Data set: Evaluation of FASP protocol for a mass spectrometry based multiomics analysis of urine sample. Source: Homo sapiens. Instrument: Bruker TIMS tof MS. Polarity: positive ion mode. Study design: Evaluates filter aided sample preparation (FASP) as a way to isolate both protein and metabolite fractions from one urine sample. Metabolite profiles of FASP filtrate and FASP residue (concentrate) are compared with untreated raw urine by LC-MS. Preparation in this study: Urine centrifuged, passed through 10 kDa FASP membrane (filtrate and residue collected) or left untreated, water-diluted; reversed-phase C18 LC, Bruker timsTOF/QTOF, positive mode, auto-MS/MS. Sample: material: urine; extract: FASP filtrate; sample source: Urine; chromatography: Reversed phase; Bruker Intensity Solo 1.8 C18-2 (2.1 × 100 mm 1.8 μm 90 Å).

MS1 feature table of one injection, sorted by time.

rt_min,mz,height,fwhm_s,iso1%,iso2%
4.96,262.161,5.3e3,6,18,-
4.96,531.137,4.1e3,3,19,-
4.96,515.143,3.5e3,4,-,-
4.96,69.044,3.2e3,6,-,-
4.96,53.013,2.6e3,5,-,-
4.96,895.221,2.5e3,3,51,-
4.96,713.178,2.4e3,3,29,-
4.96,201.121,2.2e3,8,-,-
4.96,365.126,2.1e3,4,-,-
4.96,433.140,2.0e3,6,-,-
4.96,268.162,1.8e3,5,-,-
4.97,130.048,5.6e3,7,-,-
4.97,372.172,3.5e3,12,-,-
4.97,342.161,3.1e3,5,32,-
4.97,124.074,2.8e3,4,-,-
4.97,339.114,2.2e3,5,-,-
4.97,88.038,2.1e3,8,-,-
4.97,303.067,2.1e3,6,-,-
4.97,270.105,2.1e3,6,-,-
4.97,271.125,2.0e3,5,-,-
4.97,262.125,2.0e3,6,-,-
4.98,220.060,4.2e3,7,-,-
4.98,55.028,3.3e3,6,-,-
4.98,269.146,3.1e3,4,-,-
4.98,316.145,1.9e3,7,-,-
4.99,357.124,5.5e3,5,31,-
4.99,155.054,4.8e3,5,-,-
4.99,334.156,3.8e3,7,27,-
4.99,205.030,3.5e3,5,-,-
4.99,547.132,2.5e3,4,-,-
4.99,387.072,1.7e3,5,-,-
5.00,375.218,5.4e3,5,21,-
5.00,267.130,5.1e3,5,19,-
5.00,69.007,4.1e3,7,-,-
5.00,420.144,3.8e3,5,26,-
5.00,252.086,3.1e3,6,25,-
5.00,289.171,2.6e3,5,-,-
5.00,313.171,2.3e3,9,-,-
5.00,456.718,2.1e3,4,72,-
5.00,283.125,2.1e3,9,-,-
5.00,338.083,2.1e3,5,-,-
5.00,299.156,2.0e3,4,-,-
5.00,282.116,1.9e3,5,-,-
5.00,126.028,1.7e3,4,-,-
5.01,329.166,6.1e3,5,19,-
5.01,281.146,5.7e3,4,21,-
5.01,468.188,4.7e3,5,35,-
5.01,300.138,2.8e3,4,-,-
5.01,255.141,2.4e3,5,-,-
5.01,133.048,2.3e3,4,-,-
5.01,297.086,2.0e3,3,-,-
5.02,239.097,7.0e3,7,15,-
5.02,307.060,2.6e3,3,-,-
5.02,316.128,2.2e3,6,35,-
5.02,136.012,1.7e3,3,-,-
5.03,269.109,6.3e3,5,20,-
5.03,184.094,3.7e3,6,-,-
5.03,389.125,3.2e3,5,-,-
5.03,531.197,1.8e3,2,-,-
5.03,490.131,1.7e3,4,32,-
5.04,376.087,6.2e3,5,24,-
5.04,192.063,3.0e3,6,-,-
5.04,301.135,2.7e3,5,-,-
5.04,651.217,2.6e3,3,35,-
5.04,84.043,1.9e3,8,-,-
5.04,352.098,1.7e3,6,-,-
5.04,336.117,4.4e3,6,-,-
5.04,303.187,4.1e3,5,-,-
5.04,375.182,3.1e3,4,-,-
5.04,330.144,2.5e3,4,-,-
5.04,567.306,2.5e3,8,39,-
5.04,320.092,2.1e3,5,-,-
5.04,94.064,2.1e3,7,-,-
5.04,440.208,2.0e3,6,-,-
5.04,148.110,2.0e3,5,-,-
5.06,209.126,7.2e3,5,16,-
5.06,149.044,5.6e3,5,-,-
5.06,171.085,5.2e3,8,-,-
5.06,331.091,5.1e3,4,-,-
5.06,209.089,5.0e3,7,-,-
5.06,374.133,4.7e3,4,-,-
5.06,595.214,4.5e3,3,26,-
5.06,112.074,2.8e3,5,-,-
5.06,197.042,2.4e3,6,-,-
5.06,277.081,2.3e3,5,-,-
5.06,85.028,2.1e3,4,-,-
5.06,664.247,6.7e3,4,39,-
5.06,366.127,2.1e3,8,-,-
5.06,205.094,2.0e3,8,-,-
5.06,328.098,1.9e3,6,-,-
5.07,218.136,3.4e3,5,-,-
5.07,230.078,3.2e3,6,-,-
5.07,69.044,2.6e3,5,-,-
5.07,146.058,2.1e3,6,-,-
5.07,247.071,2.1e3,7,-,-
5.07,541.183,1.9e3,4,-,-
5.08,332.130,6.6e3,4,25,-
5.08,664.225,4.9e3,3,31,-
5.08,333.101,3.9e3,4,36,-
5.08,733.282,3.6e3,4,34,-
5.08,271.104,3.5e3,6,-,-
5.08,331.124,3.1e3,5,-,-
5.08,229.094,2.1e3,6,-,-
5.08,296.157,2.0e3,5,-,-
5.08,379.117,2.0e3,8,-,-
5.08,367.686,1.8e3,5,-,-
5.09,324.097,7.4e3,5,26,-
5.09,349.134,6.8e3,6,-,-
5.09,355.082,6.1e3,5,19,10
5.09,91.053,5.3e3,7,-,-
5.09,350.122,4.4e3,5,21,-
5.09,462.129,4.3e3,5,23,-
5.09,278.065,3.9e3,4,-,-
5.09,200.125,2.7e3,6,-,-
5.10,51.022,9.4e3,7,-,-
5.10,53.002,3.8e3,5,-,-
5.10,79.053,3.3e3,8,-,-
5.10,260.055,3.0e3,4,-,-
5.10,156.062,2.7e3,9,-,-
5.10,65.038,2.0e3,8,-,-
5.11,103.053,9.0e3,7,11,-
5.11,383.126,3.7e3,4,28,-
5.11,275.066,2.8e3,6,-,-
5.11,366.172,2.7e3,6,-,-
5.11,74.014,2.0e3,5,-,-
5.11,369.124,1.9e3,6,-,-
5.11,173.126,1.8e3,5,-,-
5.11,281.062,1.7e3,8,-,-
5.12,77.038,7.4e3,7,-,-
5.12,350.097,4.4e3,5,19,-
5.12,649.237,4.1e3,3,33,-
5.12,212.089,4.0e3,8,-,-
5.12,182.079,2.8e3,6,-,-
5.12,282.116,2.5e3,4,-,-
5.12,332.075,2.3e3,5,-,-
5.12,93.068,2.0e3,3,-,-
5.12,141.052,1.8e3,5,-,-
5.13,434.138,9.6e3,4,25,-
5.13,229.115,9.0e3,6,12,-
5.13,276.177,7.1e3,6,15,-
5.13,243.167,3.4e3,5,19,-
5.13,338.166,3.3e3,3,22,-
5.13,385.166,3.1e3,7,29,-
5.13,222.076,2.7e3,3,-,-
5.13,362.150,2.7e3,6,-,-
5.13,238.105,2.4e3,13,-,-
5.13,61.006,1.9e3,6,-,-
5.14,285.140,7.1e3,5,-,-
5.14,398.144,3.9e3,4,31,-
5.14,242.074,3.1e3,5,-,-
5.14,532.183,2.0e3,3,-,-
5.14,269.147,1.7e3,8,-,-
5.15,163.084,4.0e3,6,-,-
5.15,204.063,2.7e3,7,-,-
5.15,254.135,2.6e3,5,-,-
5.15,278.108,2.4e3,8,-,-
5.16,299.113,7.6e3,5,-,-
5.16,293.146,5.6e3,4,25,-
5.16,334.156,3.9e3,6,22,-
5.16,580.203,3.5e3,4,30,-
5.16,661.792,2.9e3,5,65,-
5.16,404.117,2.1e3,6,-,-
5.16,587.174,1.9e3,4,-,-
5.17,316.219,9.2e3,4,16,-
5.17,305.081,6.7e3,5,14,-
5.17,626.275,6.3e3,5,70,-
5.17,224.088,1.9e3,4,-,-
5.18,211.105,5.9e3,5,-,-
5.18,375.135,5.2e3,5,23,-
5.18,262.088,5.1e3,5,-,-
5.18,320.177,3.6e3,5,-,-
5.18,176.068,3.3e3,5,20,-
5.18,269.110,3.2e3,11,16,-
5.18,288.177,2.9e3,6,27,-
5.18,230.136,2.2e3,6,-,-
5.19,301.074,8.9e3,4,18,-
5.19,375.182,8.2e3,5,21,-
5.19,55.028,7.4e3,6,-,-
5.19,169.033,6.1e3,4,-,-
5.19,330.114,1.7e3,5,-,-
5.19,342.114,1.7e3,5,-,-
5.20,292.099,7.9e3,5,-,-
5.20,81.032,4.7e3,8,-,-
5.20,297.141,4.6e3,5,-,-
5.20,116.069,4.1e3,6,-,-
5.20,137.044,3.9e3,5,-,-
5.20,291.094,3.4e3,7,-,-
5.20,726.824,3.0e3,5,68,-
5.20,310.124,3.0e3,6,28,-
5.20,266.066,2.6e3,5,-,-
5.20,496.186,2.3e3,4,27,-
5.20,82.039,2.0e3,6,-,-
5.20,417.120,2.0e3,5,-,-
5.20,439.130,1.9e3,5,-,-
5.20,144.063,1.8e3,5,-,-
5.20,367.109,1.8e3,4,-,-
5.21,314.080,6.2e3,5,15,-
5.21,436.121,3.1e3,5,28,-
5.21,248.055,2.3e3,8,-,-
5.21,264.086,2.0e3,5,-,-
